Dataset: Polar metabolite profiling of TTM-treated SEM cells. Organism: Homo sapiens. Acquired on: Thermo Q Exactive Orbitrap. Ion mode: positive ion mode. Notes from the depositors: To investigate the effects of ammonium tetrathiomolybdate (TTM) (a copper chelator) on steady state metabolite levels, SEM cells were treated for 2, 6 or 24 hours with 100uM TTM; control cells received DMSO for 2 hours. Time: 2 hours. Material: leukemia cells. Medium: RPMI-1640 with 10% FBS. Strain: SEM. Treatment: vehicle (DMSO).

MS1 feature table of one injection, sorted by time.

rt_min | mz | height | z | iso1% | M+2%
5.70 | 291.119 | 1.5e5 | - | - | -
5.70 | 144.077 | 1.3e5 | - | - | -
5.70 | 96.081 | 1.2e5 | - | - | -
5.70 | 478.954 | 1.2e5 | - | - | -
5.70 | 487.006 | 1.1e5 | - | - | -
5.72 | 118.083 | 4.5e5 | - | - | -
5.74 | 253.119 | 1.8e5 | - | - | -
5.74 | 313.144 | 1.6e5 | - | - | -
5.74 | 160.097 | 1.4e5 | - | - | -
5.74 | 293.197 | 1.2e5 | - | - | -
5.74 | 358.143 | 1.2e5 | - | - | -
5.76 | 242.114 | 2.9e5 | - | - | -
5.76 | 335.107 | 1.6e5 | - | - | -
5.76 | 579.983 | 1.5e5 | - | - | -
5.76 | 376.125 | 1.2e5 | - | - | -
5.76 | 240.051 | 1.2e5 | - | - | -
5.76 | 182.082 | 9.6e4 | - | - | -
5.78 | 466.909 | 8.7e5 | 1 | 21 | 19
5.78 | 457.305 | 3.2e5 | - | - | -
5.78 | 290.124 | 1.3e5 | - | - | -
5.78 | 154.087 | 1.0e5 | - | - | -
5.80 | 549.015 | 5.9e5 | - | - | -
5.80 | 263.103 | 4.9e5 | - | - | -
5.80 | 550.007 | 4.3e5 | - | - | -
5.80 | 474.011 | 3.1e5 | - | - | -
5.80 | 156.030 | 1.9e5 | - | - | -
5.80 | 302.017 | 1.8e5 | - | - | -
5.80 | 339.118 | 1.5e5 | - | - | -
5.80 | 123.100 | 1.5e5 | - | - | -
5.80 | 400.245 | 1.3e5 | - | - | -
5.80 | 445.384 | 1.2e5 | - | - | -
5.80 | 210.096 | 1.2e5 | - | - | -
5.80 | 468.391 | 1.1e5 | - | - | -
5.82 | 278.124 | 2.1e5 | - | - | -
5.83 | 157.061 | 8.3e5 | - | - | -
5.83 | 116.071 | 3.8e5 | - | - | -
5.83 | 166.108 | 2.0e5 | - | - | -
5.83 | 260.094 | 1.7e5 | - | - | -
5.83 | 235.081 | 1.4e5 | - | - | -
5.83 | 128.144 | 1.2e5 | - | - | -
5.83 | 218.114 | 1.2e5 | - | - | -
5.85 | 278.105 | 4.7e5 | - | - | -
5.85 | 300.128 | 3.8e5 | - | - | -
5.85 | 200.104 | 3.7e5 | - | - | -
5.85 | 276.128 | 3.5e5 | - | - | -
5.85 | 231.109 | 2.9e5 | - | - | -
5.85 | 134.069 | 1.0e5 | - | - | -
5.87 | 281.114 | 4.3e5 | - | - | -
5.87 | 120.061 | 3.1e5 | - | - | -
5.87 | 102.052 | 3.0e5 | - | - | -
5.87 | 292.115 | 1.8e5 | - | - | -
5.87 | 222.117 | 1.6e5 | - | - | -
5.87 | 365.208 | 1.3e5 | - | - | -
5.89 | 325.121 | 3.4e5 | - | - | -
5.89 | 203.093 | 2.9e5 | - | - | -
5.89 | 125.108 | 1.1e5 | - | - | -
5.89 | 326.254 | 9.9e4 | - | - | -
5.91 | 133.032 | 7.8e5 | - | - | -
5.91 | 140.045 | 1.8e5 | - | - | -
5.91 | 246.114 | 1.7e5 | - | - | -
5.91 | 379.995 | 1.5e5 | - | - | -
5.91 | 136.062 | 1.5e5 | - | - | -
5.91 | 183.113 | 1.5e5 | - | - | -
5.91 | 557.996 | 1.3e5 | - | - | -
5.91 | 158.191 | 1.2e5 | - | - | -
5.91 | 372.130 | 1.1e5 | - | - | -
5.91 | 159.092 | 1.1e5 | - | - | -
5.91 | 172.068 | 1.0e5 | - | - | -
5.93 | 109.064 | 7.1e5 | - | - | -
5.93 | 242.103 | 2.3e5 | - | - | -
5.93 | 137.046 | 2.0e5 | - | - | -
5.93 | 118.066 | 1.6e5 | - | - | -
5.95 | 155.069 | 5.5e5 | - | - | -
5.95 | 158.068 | 5.2e5 | - | - | -
5.95 | 182.093 | 1.7e5 | - | - | -
5.95 | 155.046 | 1.3e5 | - | - | -
5.95 | 452.396 | 1.2e5 | - | - | -
5.95 | 146.061 | 1.2e5 | - | - | -
5.95 | 177.066 | 1.1e5 | - | - | -
5.95 | 137.108 | 1.1e5 | - | - | -
5.97 | 203.095 | 3.2e5 | - | - | -
5.97 | 104.053 | 3.0e5 | - | - | -
5.97 | 498.029 | 1.4e5 | - | - | -
5.97 | 449.339 | 1.4e5 | - | - | -
5.97 | 158.084 | 1.3e5 | - | - | -
5.97 | 358.369 | 1.1e5 | - | - | -
5.97 | 262.112 | 9.7e4 | - | - | -
5.97 | 123.092 | 9.7e4 | - | - | -
5.97 | 362.109 | 9.3e4 | - | - | -
5.97 | 124.063 | 9.1e4 | - | - | -
5.99 | 203.113 | 4.2e5 | - | - | -
5.99 | 277.137 | 1.6e5 | - | - | -
5.99 | 160.061 | 1.2e5 | - | - | -
5.99 | 354.249 | 1.1e5 | - | - | -
5.99 | 643.083 | 1.0e5 | - | - | -
6.01 | 247.110 | 5.8e5 | - | - | -
6.01 | 281.080 | 1.6e5 | - | - | -
6.01 | 120.072 | 1.4e5 | - | - | -
6.01 | 318.100 | 1.2e5 | - | - | -
6.01 | 107.066 | 1.2e5 | - | - | -
6.03 | 74.060 | 8.4e5 | - | - | -
6.03 | 576.006 | 5.7e5 | 1 | 32 | -
6.03 | 229.099 | 4.1e5 | - | - | -
6.03 | 204.100 | 3.8e5 | - | - | -
6.03 | 679.980 | 2.2e5 | - | - | -
6.03 | 216.107 | 1.5e5 | - | - | -
6.03 | 109.101 | 1.3e5 | - | - | -
6.03 | 172.109 | 1.2e5 | - | - | -
6.03 | 336.312 | 1.2e5 | - | - | -
6.03 | 912.012 | 1.2e5 | - | - | -
6.03 | 224.077 | 1.1e5 | - | - | -
6.03 | 152.035 | 9.7e4 | - | - | -
6.03 | 277.201 | 9.6e4 | - | - | -
6.05 | 434.936 | 8.9e5 | - | - | -
6.05 | 189.075 | 3.2e5 | - | - | -
6.05 | 307.077 | 2.4e5 | - | - | -
6.05 | 263.070 | 1.5e5 | - | - | -
6.05 | 199.181 | 1.4e5 | - | - | -
6.07 | 172.072 | 2.7e5 | - | - | -
6.07 | 349.142 | 2.6e5 | - | - | -
6.07 | 146.063 | 1.5e5 | - | - | -
6.07 | 338.109 | 1.2e5 | - | - | -
6.07 | 116.144 | 1.2e5 | - | - | -
6.07 | 365.208 | 1.1e5 | - | - | -
6.07 | 218.066 | 1.1e5 | - | - | -
6.07 | 336.129 | 1.0e5 | - | - | -
6.08 | 198.044 | 3.1e5 | - | - | -
6.08 | 182.191 | 2.5e5 | - | - | -
6.08 | 168.158 | 2.3e5 | - | - | -
6.08 | 218.176 | 2.0e5 | - | - | -
6.08 | 121.063 | 1.9e5 | - | - | -
6.08 | 417.006 | 1.8e5 | - | - | -
6.08 | 300.202 | 1.2e5 | - | - | -
6.08 | 240.098 | 1.1e5 | - | - | -
6.08 | 163.076 | 1.0e5 | - | - | -
6.08 | 142.087 | 9.8e4 | - | - | -
6.08 | 79.029 | 9.8e4 | - | - | -
6.10 | 260.113 | 6.4e5 | - | - | -
6.10 | 120.069 | 2.8e5 | - | - | -
6.10 | 134.118 | 2.4e5 | - | - | -
6.10 | 240.051 | 9.8e4 | - | - | -
6.12 | 180.033 | 2.6e5 | - | - | -
6.12 | 170.118 | 2.5e5 | - | - | -
6.12 | 101.108 | 9.0e4 | - | - | -
6.14 | 120.070 | 3.9e5 | - | - | -
6.14 | 395.996 | 2.1e5 | - | - | -
6.14 | 75.100 | 1.2e5 | - | - | -
6.14 | 348.130 | 9.1e4 | - | - | -
6.16 | 419.966 | 6.2e5 | - | - | -
6.16 | 420.957 | 3.1e5 | - | - | -
6.16 | 103.052 | 2.5e5 | - | - | -
6.16 | 248.094 | 1.1e5 | - | - | -
6.16 | 368.265 | 9.8e4 | - | - | -
6.18 | 602.003 | 2.6e5 | - | - | -
6.18 | 185.165 | 1.6e5 | - | - | -
6.18 | 125.108 | 1.1e5 | - | - | -
6.18 | 512.417 | 1.1e5 | - | - | -
6.20 | 496.422 | 9.2e4 | - | - | -
6.22 | 236.113 | 3.2e5 | - | - | -
6.22 | 216.098 | 1.8e5 | - | - | -
6.22 | 830.909 | 1.6e5 | - | - | -
6.22 | 218.086 | 1.3e5 | - | - | -
6.24 | 142.063 | 2.3e5 | - | - | -
6.24 | 101.071 | 1.8e5 | - | - | -
6.24 | 378.970 | 1.6e5 | - | - | -
6.24 | 869.947 | 1.4e5 | - | - | -
6.24 | 413.023 | 1.2e5 | - | - | -
6.24 | 569.962 | 1.2e5 | - | - | -
6.24 | 211.181 | 9.7e4 | - | - | -
6.24 | 90.548 | 9.1e4 | - | - | -
6.26 | 160.074 | 3.1e5 | - | - | -
6.26 | 102.059 | 2.9e5 | - | - | -
6.26 | 102.060 | 2.1e5 | - | - | -
6.26 | 242.078 | 1.3e5 | - | - | -
6.28 | 166.072 | 1.3e5 | - | - | -
6.28 | 164.082 | 1.2e5 | - | - | -
6.28 | 594.017 | 1.2e5 | - | - | -
6.28 | 183.169 | 1.1e5 | - | - | -
6.28 | 274.275 | 1.1e5 | - | - | -
6.28 | 240.143 | 1.1e5 | - | - | -
6.28 | 368.426 | 1.0e5 | - | - | -
6.28 | 106.087 | 9.5e4 | - | - | -
6.35 | 462.363 | 3.3e5 | - | - | -
6.35 | 837.920 | 2.7e5 | - | - | -
6.35 | 136.062 | 1.5e5 | - | - | -
6.35 | 96.081 | 1.1e5 | - | - | -
6.35 | 326.254 | 9.9e4 | - | - | -
6.37 | 440.944 | 2.0e5 | - | - | -
6.37 | 379.995 | 1.2e5 | - | - | -
6.37 | 172.109 | 1.1e5 | - | - | -
6.37 | 185.185 | 1.1e5 | - | - | -
6.39 | 129.105 | 3.5e5 | - | - | -
6.39 | 852.891 | 2.5e5 | 1 | 40 | -
6.41 | 290.135 | 9.9e4 | - | - | -
6.43 | 836.917 | 8.0e5 | - | - | -
6.43 | 630.051 | 5.5e5 | - | - | -
6.43 | 247.129 | 4.6e5 | - | - | -
6.43 | 244.093 | 4.6e5 | - | - | -
6.43 | 455.034 | 4.4e5 | 1 | 22 | -
6.43 | 413.142 | 2.0e5 | - | - | -
